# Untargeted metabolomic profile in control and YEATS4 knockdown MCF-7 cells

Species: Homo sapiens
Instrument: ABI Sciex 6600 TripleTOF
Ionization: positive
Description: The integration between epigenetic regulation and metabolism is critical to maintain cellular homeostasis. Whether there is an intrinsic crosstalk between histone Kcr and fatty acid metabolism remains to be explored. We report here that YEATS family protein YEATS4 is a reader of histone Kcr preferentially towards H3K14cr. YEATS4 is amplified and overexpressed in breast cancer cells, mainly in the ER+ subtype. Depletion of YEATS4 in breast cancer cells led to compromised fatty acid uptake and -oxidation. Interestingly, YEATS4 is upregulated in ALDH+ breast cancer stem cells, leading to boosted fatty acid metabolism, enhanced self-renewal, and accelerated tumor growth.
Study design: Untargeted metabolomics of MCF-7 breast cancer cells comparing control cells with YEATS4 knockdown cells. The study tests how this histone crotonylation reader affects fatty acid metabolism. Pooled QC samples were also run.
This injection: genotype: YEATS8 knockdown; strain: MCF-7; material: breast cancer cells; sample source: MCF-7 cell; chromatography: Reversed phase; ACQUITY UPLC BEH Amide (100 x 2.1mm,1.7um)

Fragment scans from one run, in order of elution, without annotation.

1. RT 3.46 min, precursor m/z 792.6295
80.107,8
106.054,8
112.047,8
142.986,8
231.081,8
265.727,8
301.963,8
325.281,8
377.147,8
406.329,8
432.368,8
501.014,8
506.541,8
514.141,8
521.481,8
528.306,8
549.844,7
552.738,8
554.319,7
554.517,7
556.173,7
556.976,7
557.686,8
559.180,7
563.345,7
563.916,7
564.253,7
567.208,7
568.685,7
585.851,7
588.214,7
611.304,8
679.611,8
708.994,8
774.618,8
792.624,100

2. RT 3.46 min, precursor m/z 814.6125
116.104,11
164.191,11
177.802,11
271.906,11
339.889,11
355.213,11
385.169,11
443.020,11
489.978,11
492.495,11
540.604,11
593.968,10
595.342,10
597.522,10
597.958,10
598.962,10
599.956,10
600.201,10
600.407,10
602.513,10
604.087,10
607.003,10
607.293,10
607.418,10
613.307,10
637.170,11
667.248,11
672.919,11
684.824,11
701.120,11
754.887,11
755.077,11
775.475,11
792.636,34
796.967,11
814.623,100

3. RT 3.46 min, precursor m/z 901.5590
66.005,50
215.184,50
255.821,50
260.028,50
269.322,50
279.925,50
326.134,50
430.144,50
431.422,50
490.096,50
498.284,50
530.081,50
575.532,100
625.840,50
628.565,43
629.393,43
629.714,43
631.369,43
633.886,43
635.142,43
636.578,43
637.525,43
637.723,43
638.291,43
662.808,50
684.287,50
686.608,50
729.527,50
749.791,50
761.900,50
766.500,50
814.619,100
841.936,50
871.100,50
895.320,50
898.868,50

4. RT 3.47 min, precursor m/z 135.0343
46.016,86
46.957,100
52.039,86
53.015,86
55.936,86
57.964,86
62.995,86
65.090,86
66.055,86
68.018,100
69.902,86
74.094,86
77.040,86
81.985,86
88.992,100
91.052,86
92.908,86
93.045,100
95.110,86
99.992,86
103.143,86
106.072,86
106.870,86
107.050,100
108.060,86
109.987,86
114.965,86
117.969,86
121.077,86
122.040,86
123.838,86
124.138,86
124.955,86
129.918,86

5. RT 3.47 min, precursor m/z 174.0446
43.018,9
69.071,9
70.066,18
71.074,9
82.041,9
83.085,9
91.056,9
93.884,9
96.045,18
110.097,9
111.065,9
112.102,9
113.855,8
115.042,9
116.932,8
117.064,9
119.072,9
121.959,8
128.114,18
129.059,9
130.070,100
131.937,8
133.860,8
134.918,8
135.830,8
136.102,8
136.964,8
137.104,8
138.088,8
138.844,8
141.069,8
145.074,9
146.000,9
156.073,9
157.083,18
172.039,9

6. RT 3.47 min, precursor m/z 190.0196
54.985,50
59.053,50
94.936,50
100.083,50
118.067,50
119.060,43
121.034,43
122.164,43
122.971,43
123.903,43
124.024,43
125.838,43
128.090,43
128.926,43
129.084,43
130.070,43
130.897,50
132.916,43
133.073,43
133.922,43
136.861,43
138.026,43
139.045,43
142.092,43
142.976,43
145.081,50
146.063,100
147.060,43
155.820,43
156.024,43
157.035,43
157.903,43
160.082,43
162.886,43
167.163,43
182.161,50

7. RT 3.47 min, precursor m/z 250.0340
43.020,12
67.016,12
88.044,12
91.071,12
98.978,60
99.094,12
101.068,12
114.043,12
123.957,12
134.018,12
135.032,12
147.005,12
152.061,36
165.015,12
167.119,12
168.105,12
169.054,10
171.913,10
177.141,10
182.165,10
182.848,10
184.941,10
189.034,10
190.007,100
191.158,12
191.903,10
193.997,10
197.808,10
198.884,10
199.156,10
200.821,10
208.016,36
214.142,12
220.784,10
232.080,12
250.032,12

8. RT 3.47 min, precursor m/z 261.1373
44.058,6
45.037,6
58.985,8
60.047,15
79.058,8
81.069,8
85.034,54
86.034,30
97.011,15
98.978,100
99.983,15
102.055,15
102.970,30
105.005,15
111.030,8
112.041,8
113.031,8
123.012,8
127.060,8
132.012,38
137.045,23
140.107,8
141.015,8
142.909,8
143.045,8
155.053,8
158.937,8
160.926,8
170.022,6
172.980,8
185.197,8
188.077,6
190.013,8
190.915,6
198.114,8
208.023,15

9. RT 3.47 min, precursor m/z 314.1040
136.066,12
137.048,100

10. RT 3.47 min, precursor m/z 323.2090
98.977,31
104.995,5
136.061,8
137.050,79
240.993,100
259.009,5
305.200,5
323.209,14

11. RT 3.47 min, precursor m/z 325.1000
98.977,9
174.042,100
198.983,20
240.997,9
242.994,10

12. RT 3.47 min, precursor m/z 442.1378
159.033,31
174.042,100
291.078,26

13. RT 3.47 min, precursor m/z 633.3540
40.013,13
75.907,13
135.037,13
159.035,64
174.046,100
174.958,13
216.046,13
281.837,13
287.157,13
291.083,38
291.867,13
324.137,13
356.180,26
374.189,13
414.961,13
442.340,13
455.252,38
455.918,11
456.656,11
456.854,11
457.681,11
457.840,11
457.985,11
458.165,11
458.978,11
472.052,13
473.265,38
496.041,13
501.678,13
508.260,13
530.453,13
544.325,26
573.016,13
582.027,13
592.260,13
630.479,13

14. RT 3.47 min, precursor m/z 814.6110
43.050,16
45.020,16
45.993,16
74.050,16
207.138,16
293.293,16
294.710,16
316.843,16
319.965,16
320.332,16
336.236,16
374.926,16
433.245,16
440.910,16
473.241,16
475.717,14
476.910,14
477.134,14
530.389,16
549.047,16
567.606,16
572.656,16
577.482,14
581.319,14
581.749,14
582.414,14
582.573,16
583.163,14
584.528,14
682.123,16
688.764,16
690.381,16
706.317,16
730.032,16
755.173,16
814.603,100

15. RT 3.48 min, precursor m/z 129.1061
44.051,6
56.053,16
67.061,6
81.047,10
82.059,13
83.062,6
84.082,100

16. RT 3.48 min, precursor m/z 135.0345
40.018,43
43.031,50
46.075,43
48.987,43
51.015,43
51.978,43
53.014,100
61.934,43
62.954,43
66.003,43
67.001,43
67.903,43
68.023,50
69.006,43
71.065,43
77.010,43
80.029,100
80.965,43
84.080,100
89.025,43
91.913,43
93.010,50
94.070,43
95.053,43
99.050,43
99.916,43
101.123,43
106.055,43
107.056,100
108.085,43
108.962,43
111.105,43
116.043,50
116.920,43
124.889,43
126.835,43

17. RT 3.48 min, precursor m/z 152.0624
43.030,6
82.042,5
107.037,5
110.038,45
135.035,100
152.061,12

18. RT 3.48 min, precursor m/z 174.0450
55.030,6
107.041,6
110.038,47
130.073,4
135.035,100
152.059,7

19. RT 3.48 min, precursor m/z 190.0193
55.054,50
58.031,43
61.029,43
62.922,43
65.993,43
67.035,43
71.953,43
84.084,50
85.066,50
91.055,50
106.969,50
108.029,50
112.953,43
117.031,50
118.074,100
120.050,43
124.021,43
127.033,43
127.893,43
128.057,50
130.070,100
133.097,43
134.039,43
139.172,43
144.087,43
145.078,50
146.896,50
148.045,43
149.052,43
150.806,43
154.005,43
156.071,43
159.076,43
160.079,43
163.057,50
172.982,50

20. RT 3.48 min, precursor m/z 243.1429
43.997,11
56.051,22
56.968,11
69.070,22
84.046,96
86.101,100
98.977,43
99.980,11
100.979,32
102.968,11
116.956,11
129.064,11
132.104,11
142.050,22
156.040,11
162.922,9
163.051,11
165.105,9
166.116,9
172.118,9
172.952,9
177.010,9
178.050,11
180.230,9
181.994,9
182.909,9
184.945,9
185.978,9
188.992,9
189.988,9
191.032,9
195.123,11
196.992,9
202.122,11
226.079,11
232.041,11

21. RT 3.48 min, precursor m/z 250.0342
98.977,100
110.038,7
135.035,7
147.000,15
152.059,15
172.003,15
190.009,98
208.025,11

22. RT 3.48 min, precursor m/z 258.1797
85.030,45
98.977,100
154.930,4
190.011,4

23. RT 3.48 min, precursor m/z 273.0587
56.053,20
65.036,20
73.067,40
86.028,20
98.978,80
104.071,80
122.085,100
123.938,20
135.039,20
141.060,20
152.066,60
162.155,20
172.952,20
178.990,20
189.169,17
189.996,17
191.022,17
192.140,17
194.001,20
194.164,17
194.922,17
196.824,17
196.953,20
199.094,20
199.986,17
201.810,17
202.064,17
202.944,17
204.756,17
204.941,17
205.124,17
205.771,17
210.120,20
246.822,20
254.952,20
255.183,20

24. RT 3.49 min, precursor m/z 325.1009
174.046,100

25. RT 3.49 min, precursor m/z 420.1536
137.051,100
152.059,28
174.042,33
269.112,8

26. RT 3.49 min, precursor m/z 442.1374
159.031,42
174.044,100
291.078,18

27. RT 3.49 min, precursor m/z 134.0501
43.052,100
48.077,100
49.951,100
50.914,100
53.029,100
53.910,100
59.002,100
60.887,100
62.092,100
64.931,100
68.068,100
73.034,100
73.956,100
75.984,100
84.067,100
86.033,100
90.878,100
92.056,100
95.006,100
96.040,100
100.051,100
100.862,100
101.136,100
101.946,100
104.949,100
105.889,100
106.078,100
106.975,100
111.953,100
115.857,100
119.077,100
130.938,100
132.087,100

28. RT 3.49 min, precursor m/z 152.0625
43.030,4
110.038,42
135.035,100
152.061,13

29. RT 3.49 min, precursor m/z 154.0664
55.030,6
80.024,6
82.046,5
107.040,5
110.035,48
112.041,5
135.035,100
137.042,15
152.061,23

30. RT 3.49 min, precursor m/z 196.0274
45.046,45
46.069,13
46.939,13
49.914,13
50.943,15
59.048,15
68.971,15
69.964,30
71.947,15
73.033,15
79.055,15
80.986,15
95.061,15
110.043,15
113.953,30
120.077,15
122.995,15
135.040,30
137.042,15
140.039,13
141.007,13
141.953,15
143.904,13
145.890,13
148.917,13
150.099,13
151.127,13
152.059,100
153.042,15
154.838,13
158.953,13
160.946,13
161.167,13
163.078,13
178.087,15
179.122,15

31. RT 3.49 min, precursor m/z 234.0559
45.027,13
55.054,13
55.921,11
56.050,11
57.034,13
60.010,11
67.052,13
83.052,39
98.978,13
110.028,13
111.048,100
113.062,13
118.038,13
123.062,13
127.079,26
130.067,13
131.025,13
134.065,13
136.064,13
144.087,13
146.080,13
147.101,13
149.095,13
150.133,26
152.066,13
155.076,85
173.089,52
174.031,26
190.064,52
191.166,26
192.039,26
199.106,26
202.040,26
206.017,13
217.115,13
234.058,13

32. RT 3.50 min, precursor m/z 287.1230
135.030,4
136.064,100
152.059,68

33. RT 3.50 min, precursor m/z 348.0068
88.110,25
89.956,25
97.031,25
98.988,50
109.060,25
136.066,75
140.955,25
152.059,100
173.154,25
174.989,25
190.009,25
196.013,25
200.093,25
206.005,25
227.213,21
231.079,21
231.971,21
235.100,21
238.971,25
239.240,21
241.037,21
243.950,25
245.018,25
245.936,25
246.873,21
247.174,21
247.996,21
256.966,25
257.228,25
261.965,25
287.979,75
305.986,25
318.722,25
319.081,25
343.938,25
348.003,50

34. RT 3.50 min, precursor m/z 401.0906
98.977,10
131.921,10
133.057,10
136.069,10
137.048,10
148.067,10
159.033,10
190.011,31
191.154,10
214.957,20
225.070,10
250.034,100
251.000,10
256.978,20
268.045,10
269.112,20
272.932,10
277.188,9
278.772,9
281.944,9
282.924,9
283.193,9
285.311,9
287.976,10
290.014,9
294.307,9
297.954,9
299.963,10
312.888,10
337.866,10
341.069,77
342.927,10
345.201,10
355.335,20
359.069,10
392.739,10

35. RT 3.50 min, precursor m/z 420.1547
119.039,4
136.068,4
137.048,100
152.059,32
250.032,4

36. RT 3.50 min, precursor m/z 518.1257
136.064,25
137.048,75
152.068,25
159.074,25
172.795,25
235.022,75
250.034,100
288.341,25
322.045,25
323.292,21
325.735,21
326.057,100
330.782,25
344.074,25
354.919,25
355.276,25
355.751,25
365.946,21
367.073,25
372.958,25
373.349,21
373.672,21
374.953,21
377.322,21
378.819,21
379.317,21
380.155,21
380.783,21
381.301,21
398.699,25
405.281,25
416.950,25
432.900,25
439.925,25
460.955,25
477.085,25

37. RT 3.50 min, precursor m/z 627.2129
174.044,100
325.101,55

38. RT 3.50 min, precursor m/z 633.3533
42.059,25
53.080,25
113.909,25
164.815,25
174.046,100
262.939,25
286.923,25
325.117,75
328.035,25
356.175,50
374.191,25
382.435,25
402.468,25
423.261,25
439.398,21
439.657,21
441.014,21
444.257,21
445.241,25
447.959,21
450.350,21
451.807,21
454.880,21
455.258,25
456.725,21
460.786,25
463.774,21
466.778,21
470.938,21
473.115,21
483.550,25
509.214,25
519.576,25
552.002,25
555.322,25
589.343,25

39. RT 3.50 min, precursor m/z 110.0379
42.034,86
45.949,86
53.031,86
55.031,86
56.052,100
57.978,100
66.039,86
67.043,86
74.981,86
76.968,86
78.006,86
79.921,86
80.918,86
81.048,100
82.045,100
83.062,100
84.948,86
87.924,86
92.900,86
93.047,100
94.069,86
95.099,100
96.096,86
97.860,86
98.882,86
99.031,86
102.851,86
103.139,86
105.036,86
105.912,86
106.973,86

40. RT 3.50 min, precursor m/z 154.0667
40.020,17
43.029,40
43.956,17
45.032,17
45.912,17
49.049,17
54.033,17
55.029,20
56.034,17
59.927,17
62.078,17
65.041,20
66.920,17
68.015,20
70.047,20
71.027,17
71.957,17
74.056,17
75.017,20
77.927,17
80.026,17
81.017,20
83.046,20
85.028,20
94.013,20
95.062,20
99.015,17
108.063,20
109.041,20
110.040,40
111.042,80
112.039,60
115.863,17
135.027,20
136.022,20
137.037,100
